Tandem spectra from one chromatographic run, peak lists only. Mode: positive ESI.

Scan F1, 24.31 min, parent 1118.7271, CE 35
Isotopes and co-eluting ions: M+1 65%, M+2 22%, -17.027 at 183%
451.331	57
500.333	80
532.157	51
662.408	87
956.632	100
975.390	26
986.730	61
1006.560	35
1074.694	24

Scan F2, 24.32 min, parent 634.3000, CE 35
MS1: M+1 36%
308.152	3
367.240	6
469.288	17
487.313	100
598.224	10
616.122	9

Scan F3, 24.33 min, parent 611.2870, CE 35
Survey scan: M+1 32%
195.086	10
196.145	8
197.212	6
236.137	6
237.248	7
366.184	10
367.203	8
369.165	7
370.221	7
397.220	34
398.284	60
399.303	76
437.174	8
438.143	13
448.174	17
449.263	61
450.200	100
579.178	42

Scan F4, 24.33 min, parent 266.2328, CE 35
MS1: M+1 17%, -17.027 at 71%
138.060	3
166.156	18
167.130	7
174.026	3
175.143	3
195.118	4
201.952	46
203.038	5
211.029	4
222.239	4
222.980	2
237.968	100
239.125	4
243.271	2
248.065	5
250.976	3
256.913	9
257.757	7

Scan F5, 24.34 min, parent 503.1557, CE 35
221.161	25
231.123	14
269.155	12
278.989	11
313.075	15
413.115	25
416.092	14
421.818	40
457.204	14
459.343	31
472.402	15
475.281	15
483.070	12
484.553	100
485.380	64
486.132	12
487.874	19
493.587	51

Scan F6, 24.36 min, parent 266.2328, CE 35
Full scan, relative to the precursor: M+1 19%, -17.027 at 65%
119.060	2
166.092	15
167.050	4
174.137	4
187.917	3
191.236	2
202.060	65
203.072	5
220.963	3
222.236	4
223.028	3
237.959	100
239.123	4
248.083	7
249.235	6
249.981	2
256.920	3
258.221	6

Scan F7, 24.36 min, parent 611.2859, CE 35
195.232	14
196.197	9
366.357	9
367.369	13
369.197	9
370.242	8
397.216	37
398.276	65
399.291	90
436.254	6
437.207	9
438.241	12
448.214	20
449.245	69
450.331	100
579.293	46
593.277	7
594.209	6

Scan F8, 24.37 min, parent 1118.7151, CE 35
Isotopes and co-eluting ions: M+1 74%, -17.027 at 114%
601.318	35
647.391	20
870.451	24
939.575	36
956.438	22
987.410	27
1076.081	24
1100.665	100

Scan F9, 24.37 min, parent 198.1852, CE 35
69.090	43
79.081	22
86.057	20
96.033	6
97.077	100
99.967	31
110.138	9
111.045	40
114.109	28
121.081	66
135.158	11
152.087	4
157.037	4
163.117	10
170.888	3
180.154	27
181.183	12

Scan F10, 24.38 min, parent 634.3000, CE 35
308.149	4
367.227	7
469.217	16
487.204	100
598.295	13
616.188	6

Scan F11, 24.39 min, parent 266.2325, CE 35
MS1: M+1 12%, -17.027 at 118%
166.079	9
167.039	10
174.078	10
194.956	2
201.983	63
223.213	3
225.212	3
237.895	100
239.000	6
248.185	10
249.273	7
256.907	6
257.810	8

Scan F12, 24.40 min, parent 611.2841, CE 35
195.044	16
196.194	8
236.259	7
366.341	9
367.300	10
370.355	7
397.231	37
398.248	67
399.204	93
437.153	11
438.161	18
448.232	20
449.180	64
450.213	100
578.728	7
579.410	35
593.226	6
594.312	6

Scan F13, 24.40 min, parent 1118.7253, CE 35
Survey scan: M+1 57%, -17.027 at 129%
456.389	19
554.543	5
682.598	11
825.426	46
828.980	14
848.877	9
938.664	13
956.378	52
1038.321	100
1052.368	16
1068.500	13
1082.256	8

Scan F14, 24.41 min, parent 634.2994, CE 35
308.175	3
366.288	3
367.259	6
469.215	18
487.276	100
598.185	15
616.170	6

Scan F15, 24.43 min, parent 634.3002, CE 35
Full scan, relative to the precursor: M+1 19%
366.251	3
367.200	5
469.324	16
487.224	100
598.187	15
616.281	5

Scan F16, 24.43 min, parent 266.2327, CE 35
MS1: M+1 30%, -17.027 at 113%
166.101	8
167.133	6
174.017	6
195.069	3
196.941	2
202.119	55
203.036	2
220.101	2
222.117	4
223.074	5
238.009	100
239.044	3
246.174	2
249.253	15
257.202	11
258.023	9

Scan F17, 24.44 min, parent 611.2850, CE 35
195.035	12
196.169	7
236.228	7
365.228	6
366.243	10
367.267	8
369.241	6
370.288	9
397.232	29
398.253	62
399.254	84
436.227	6
437.142	8
438.266	14
448.250	20
449.200	53
450.272	100
579.295	36

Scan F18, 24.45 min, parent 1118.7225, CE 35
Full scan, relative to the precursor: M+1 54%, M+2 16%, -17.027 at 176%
410.485	23
500.357	43
572.625	17
663.353	34
791.415	9
824.299	44
942.290	21
956.347	100
986.590	22
987.670	16
1008.257	81
1041.472	18
1058.185	48
1100.620	13

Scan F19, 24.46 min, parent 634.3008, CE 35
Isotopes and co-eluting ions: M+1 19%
366.236	3
367.201	6
469.250	19
487.241	100
598.212	14
616.231	5

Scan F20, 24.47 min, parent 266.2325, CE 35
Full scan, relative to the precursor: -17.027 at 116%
137.983	2
154.038	2
166.176	11
167.187	6
174.063	8
175.086	4
195.188	3
202.030	61
202.954	2
221.176	2
222.226	4
223.047	6
224.940	2
235.193	3
238.004	100
238.889	4
248.291	6
249.191	7

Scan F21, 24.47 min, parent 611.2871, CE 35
195.140	12
196.155	8
236.249	7
365.197	7
366.285	7
367.203	12
369.145	10
370.261	10
397.231	29
398.263	60
399.258	82
436.154	6
437.105	12
438.211	12
448.245	17
449.235	60
450.266	100
579.229	40

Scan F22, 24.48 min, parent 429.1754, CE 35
191.101	9
225.137	15
273.149	10
299.317	17
309.295	17
315.049	9
316.331	10
338.837	14
341.329	9
369.117	10
371.429	32
383.091	21
388.836	16
393.126	29
411.246	100
412.195	19
413.507	21
419.669	13

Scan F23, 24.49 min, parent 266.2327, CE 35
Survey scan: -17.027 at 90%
138.073	2
166.071	12
167.087	6
174.178	4
175.042	3
195.056	4
202.038	53
203.100	3
220.220	4
221.161	2
223.095	3
238.054	100
238.986	2
249.239	24

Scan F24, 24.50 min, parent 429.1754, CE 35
128.048	6
195.252	6
231.217	10
245.270	12
259.248	9
271.322	7
273.265	22
299.299	11
302.283	7
309.337	6
338.660	9
341.286	7
347.716	8
383.098	7
401.384	9
408.285	6
411.267	100
412.198	10

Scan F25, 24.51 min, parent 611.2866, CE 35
195.102	11
196.212	8
236.236	7
237.179	6
366.228	8
367.259	10
368.331	6
369.269	13
370.319	9
397.213	36
398.245	67
399.212	87
437.192	10
438.223	13
448.224	22
449.216	74
450.196	100
579.330	44

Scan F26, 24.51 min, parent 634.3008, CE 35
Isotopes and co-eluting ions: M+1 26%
308.129	4
366.236	3
367.262	6
451.200	5
469.322	27
487.256	100
505.203	3
559.378	3
598.247	16
616.222	6

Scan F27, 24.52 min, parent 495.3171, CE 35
279.284	20
297.359	19
303.053	4
306.995	6
315.061	13
333.172	100
372.437	5
381.123	5
393.077	5
404.717	6
409.227	5
414.430	5
416.912	5
426.989	3
435.268	5
451.252	8
476.072	5
477.208	15

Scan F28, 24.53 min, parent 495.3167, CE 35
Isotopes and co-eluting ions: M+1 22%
179.228	4
279.264	28
289.211	4
297.264	28
315.030	8
333.065	100
411.245	2
438.220	2
448.896	3
451.155	7
459.083	5
460.768	2
477.245	10
478.368	9
484.830	4

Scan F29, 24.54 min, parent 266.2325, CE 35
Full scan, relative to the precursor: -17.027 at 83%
166.087	9
167.136	5
174.001	5
202.041	67
219.785	2
238.041	100
239.015	3
249.207	7
257.287	5
258.238	5

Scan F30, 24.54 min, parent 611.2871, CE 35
195.140	11
196.115	8
236.124	6
237.084	6
366.236	9
367.262	12
369.316	8
370.248	7
397.213	32
398.236	69
399.228	87
436.171	7
437.103	10
438.121	9
448.175	15
449.188	60
450.205	100
579.274	47

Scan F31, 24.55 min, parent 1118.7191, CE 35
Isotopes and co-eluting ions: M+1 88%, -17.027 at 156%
662.313	28
665.974	28
956.291	60
1029.891	42
1032.885	33
1074.126	44
1100.396	100

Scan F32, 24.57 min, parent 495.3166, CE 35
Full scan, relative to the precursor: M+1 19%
279.188	19
297.115	12
303.150	2
315.062	2
333.141	100
365.039	3
371.450	4
405.248	4
413.889	3
439.154	3
449.695	5
450.383	3
451.952	2
466.194	7
468.042	3
477.067	3
478.386	5
479.514	3

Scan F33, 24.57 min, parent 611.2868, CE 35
195.127	15
196.171	8
236.267	7
237.161	8
366.232	11
367.250	13
369.199	10
397.253	41
398.343	69
399.366	86
437.189	8
438.216	12
448.241	20
449.331	79
450.257	100
578.645	9
579.292	44
594.286	8

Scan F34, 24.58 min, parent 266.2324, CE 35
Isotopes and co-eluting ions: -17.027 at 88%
138.159	3
166.140	9
167.084	12
173.972	7
175.149	5
195.118	6
202.026	53
203.058	2
223.128	7
237.957	100
238.981	4
248.183	8
249.158	14
251.082	3

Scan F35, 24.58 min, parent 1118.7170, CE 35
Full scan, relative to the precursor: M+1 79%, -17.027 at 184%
596.110	68
610.455	22
695.439	30
762.119	44
794.595	55
1016.737	100
1030.595	71
1034.765	12
1100.100	53

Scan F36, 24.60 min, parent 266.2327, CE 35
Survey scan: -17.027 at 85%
166.037	7
167.058	7
173.963	4
174.902	3
193.086	2
195.137	6
202.058	58
220.147	2
221.197	2
225.129	3
230.166	2
238.011	100
239.018	4
248.191	5
249.040	6
257.804	10

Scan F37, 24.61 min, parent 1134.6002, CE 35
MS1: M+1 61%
1014.424	3
1032.414	100
1116.476	6

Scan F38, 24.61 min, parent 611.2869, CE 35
195.051	15
196.038	8
236.294	7
365.271	6
366.294	10
367.267	6
369.214	7
370.162	9
397.254	26
398.269	50
399.278	77
437.287	10
438.162	14
448.218	19
449.234	62
450.291	100
579.248	37
593.327	7

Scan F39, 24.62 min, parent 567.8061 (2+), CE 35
301.369	9
334.242	11
387.284	21
397.322	9
475.692	14
489.060	14
497.715	12
506.863	11
523.658	15
537.154	15
547.276	10
549.321	31
550.327	20
554.330	100
555.172	10
637.384	17
654.388	33
890.046	12

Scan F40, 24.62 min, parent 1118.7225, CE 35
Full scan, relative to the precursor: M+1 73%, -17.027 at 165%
647.692	82
776.525	21
795.208	21
879.248	100
1016.785	17
1100.425	52

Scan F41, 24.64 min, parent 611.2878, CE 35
195.166	12
196.144	9
237.183	7
366.195	9
367.193	11
368.195	6
369.305	8
370.285	8
397.264	29
398.283	63
399.276	89
437.211	9
438.276	16
448.237	18
449.219	67
450.203	100
578.851	11
579.473	37

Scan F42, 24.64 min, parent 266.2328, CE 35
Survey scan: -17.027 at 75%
166.060	13
167.001	7
173.925	8
197.076	2
202.069	59
203.052	2
220.154	2
223.003	3
224.798	3
237.966	100
248.113	4
249.253	5
250.976	3
256.915	2
257.998	10

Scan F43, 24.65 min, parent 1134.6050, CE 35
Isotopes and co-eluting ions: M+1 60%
1032.484	100
1116.597	5

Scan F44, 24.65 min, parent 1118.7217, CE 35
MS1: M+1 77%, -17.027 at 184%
615.142	6
715.173	100
727.285	8
777.904	5
794.171	39
1016.494	17
1017.953	21
1029.392	5
1068.102	11
1074.714	7
1082.033	37
1087.290	11

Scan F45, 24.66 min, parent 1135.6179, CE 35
1032.526	15
1033.471	100
1117.589	6

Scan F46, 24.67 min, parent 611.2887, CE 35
195.084	15
196.049	9
365.255	8
366.388	12
367.209	12
369.286	10
370.282	10
397.208	32
398.249	65
399.270	89
436.264	7
437.315	9
438.252	17
448.236	20
449.259	66
450.281	100
579.289	50
594.288	7

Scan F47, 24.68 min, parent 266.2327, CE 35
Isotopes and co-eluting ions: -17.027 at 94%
138.085	4
166.156	16
167.063	7
174.074	9
186.032	2
195.177	3
202.061	52
203.152	3
206.253	3
223.031	2
229.874	2
238.065	100
238.994	2
248.244	10
249.202	18
251.080	3

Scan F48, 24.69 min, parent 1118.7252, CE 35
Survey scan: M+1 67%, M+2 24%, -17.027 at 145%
759.259	47
776.279	74
818.134	40
857.006	46
929.377	88
956.201	32
1018.051	22
1060.133	34
1086.205	100

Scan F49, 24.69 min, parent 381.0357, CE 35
311.969	34
312.962	100

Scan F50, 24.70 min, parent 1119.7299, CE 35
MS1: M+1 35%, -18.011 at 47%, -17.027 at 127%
560.284	100
665.463	32
1058.321	18
1101.418	15

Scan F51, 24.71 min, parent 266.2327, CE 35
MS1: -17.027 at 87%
138.010	4
166.007	11
167.084	9
174.028	9
202.088	51
203.154	4
222.211	2
222.922	2
238.032	100
239.232	8
241.281	2
248.232	6
249.051	5
251.091	2
258.251	8

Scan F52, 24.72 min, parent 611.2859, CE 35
195.026	16
196.121	10
197.123	6
366.269	9
367.194	10
368.191	7
369.323	11
370.225	7
397.247	42
398.280	67
399.279	89
436.172	7
437.217	12
438.263	15
448.254	19
449.330	68
450.281	100
579.197	57

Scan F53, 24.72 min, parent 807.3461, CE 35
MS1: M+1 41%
608.229	2
613.183	11
634.234	5
636.303	3
645.174	9
652.232	10
666.139	7
684.190	12
695.244	4
713.331	2
721.224	7
731.332	5
739.260	10
753.160	3
757.296	73
771.341	5
775.166	100
789.122	51

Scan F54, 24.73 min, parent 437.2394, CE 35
159.970	11
229.149	11
275.092	21
279.832	28
307.946	8
309.217	15
311.384	12
335.110	7
339.257	6
355.230	9
363.006	21
368.915	13
379.091	16
383.062	100
396.012	28
404.890	12
413.962	8
419.042	81

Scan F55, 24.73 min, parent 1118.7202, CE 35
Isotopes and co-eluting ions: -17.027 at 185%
430.242	19
648.528	14
693.467	19
784.948	45
798.387	58
833.679	22
893.819	17
901.229	59
903.432	15
922.916	22
953.696	34
1068.204	21
1086.276	100

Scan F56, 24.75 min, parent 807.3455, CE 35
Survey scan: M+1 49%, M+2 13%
613.164	15
634.138	5
645.163	15
652.201	8
666.257	4
684.120	10
695.233	3
721.122	5
731.205	6
739.274	7
757.208	57
771.147	3
775.267	100
788.713	3
789.326	36

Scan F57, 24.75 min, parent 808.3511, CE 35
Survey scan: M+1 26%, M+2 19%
613.152	4
614.148	15
635.341	4
645.261	3
646.194	13
653.151	8
667.252	4
684.238	3
685.250	6
696.292	4
722.217	6
732.295	6
740.119	6
758.288	54
772.218	3
776.135	100
790.201	36

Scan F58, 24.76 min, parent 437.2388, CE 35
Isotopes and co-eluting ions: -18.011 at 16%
239.216	21
257.122	49
303.207	41
304.030	21
309.130	31
312.369	22
318.210	23
339.939	25
341.332	26
357.374	40
382.973	87
390.682	20
398.806	27
402.255	19
406.062	38
416.931	87
419.212	100
425.395	50

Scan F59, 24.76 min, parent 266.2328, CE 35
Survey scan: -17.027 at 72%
138.099	5
166.117	9
167.192	4
174.051	10
201.985	61
203.004	5
223.126	5
238.033	100
239.096	3
248.126	5
249.249	4
251.149	4

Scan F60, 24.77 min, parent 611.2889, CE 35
195.138	12
196.112	9
236.074	6
366.288	13
367.317	11
369.272	10
370.217	9
397.203	36
398.217	62
399.243	98
436.168	7
437.149	10
438.212	17
448.169	20
449.220	66
450.260	100
579.361	45
593.367	7

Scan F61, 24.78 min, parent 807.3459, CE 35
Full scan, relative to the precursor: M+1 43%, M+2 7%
613.272	29
645.203	18
652.236	7
666.259	2
684.097	9
721.109	2
731.276	3
739.232	3
757.176	24
775.198	100
789.178	16

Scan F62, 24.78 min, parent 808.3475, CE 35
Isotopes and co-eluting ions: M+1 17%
613.414	7
614.289	23
645.167	3
646.275	16
652.222	2
653.136	4
684.430	2
685.203	6
732.157	3
740.311	4
757.571	2
758.249	20
776.146	100
790.147	13

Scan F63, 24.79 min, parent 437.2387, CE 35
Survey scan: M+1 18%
188.946	7
195.138	8
289.075	15
291.292	9
293.179	24
294.321	10
296.891	14
308.299	12
374.391	9
379.282	10
383.126	100
384.248	13
401.195	27
409.365	8
411.319	14
412.785	11
419.266	31
422.284	10

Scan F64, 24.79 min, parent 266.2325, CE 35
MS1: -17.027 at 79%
137.985	4
166.001	8
167.078	4
173.960	12
195.131	4
202.034	62
203.051	2
220.046	3
222.013	4
223.103	2
235.138	4
238.105	100
249.218	71
250.956	2

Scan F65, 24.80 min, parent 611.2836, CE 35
195.103	11
196.130	8
237.238	6
365.146	7
366.290	9
367.218	12
369.208	7
370.329	10
397.267	31
398.246	62
399.234	87
437.074	9
438.217	14
448.196	18
449.172	72
450.204	100
579.293	43
594.238	6

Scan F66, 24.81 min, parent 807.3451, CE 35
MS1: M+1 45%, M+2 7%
613.181	33
645.098	17
652.269	5
684.105	7
739.197	2
757.233	8
775.221	100
789.186	5

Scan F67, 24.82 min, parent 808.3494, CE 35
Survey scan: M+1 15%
613.254	5
614.324	23
645.178	3
646.171	12
653.325	3
685.203	6
758.225	6
776.154	100
790.241	3

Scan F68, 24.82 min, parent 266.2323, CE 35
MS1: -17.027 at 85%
138.028	2
166.135	17
167.133	7
174.187	8
175.119	2
195.035	6
202.024	58
202.896	3
215.980	2
222.279	4
223.108	6
225.041	3
238.058	100
238.992	3
248.052	12
249.021	6
251.177	3
258.300	3

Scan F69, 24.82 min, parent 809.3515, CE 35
613.274	8
614.279	21
615.298	24
645.375	4
646.208	10
647.130	11
653.278	3
654.214	4
685.204	5
686.111	5
758.485	3
759.360	5
775.333	6
776.226	55
777.210	100
790.403	2
791.249	3

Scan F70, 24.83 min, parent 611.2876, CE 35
195.130	15
196.093	9
236.179	6
237.245	5
366.314	12
367.265	8
369.223	8
370.261	6
397.213	32
398.269	54
399.248	74
437.276	11
438.209	11
448.171	18
449.235	67
450.324	100
579.231	36
593.174	6

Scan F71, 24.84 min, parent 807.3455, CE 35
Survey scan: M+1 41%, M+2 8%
613.179	31
645.145	16
652.108	6
684.254	6
757.279	4
775.162	100

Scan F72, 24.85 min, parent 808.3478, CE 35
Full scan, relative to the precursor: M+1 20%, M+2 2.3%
613.252	6
614.244	24
645.183	3
646.167	12
653.243	4
685.215	4
758.184	5
776.166	100

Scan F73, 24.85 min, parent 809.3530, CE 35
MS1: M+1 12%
613.224	5
614.238	14
615.240	22
646.059	6
647.262	11
654.228	4
685.295	2
686.254	4
758.615	2
759.378	3
775.467	3
776.416	28
777.226	100
791.352	3

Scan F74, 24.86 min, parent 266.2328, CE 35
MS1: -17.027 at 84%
118.962	5
138.148	3
166.149	13
167.113	6
168.195	2
174.045	12
175.103	2
195.021	3
202.070	59
202.916	3
220.097	2
223.196	4
225.129	2
237.985	100
248.183	6
249.097	3
250.105	3

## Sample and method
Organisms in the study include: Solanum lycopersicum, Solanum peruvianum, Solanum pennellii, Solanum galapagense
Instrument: LTQ-FT (Thermo Fisher Scientific)
Run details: tissue: fruit; cultivar: LA1408; organism: Solanum galapagense
Study: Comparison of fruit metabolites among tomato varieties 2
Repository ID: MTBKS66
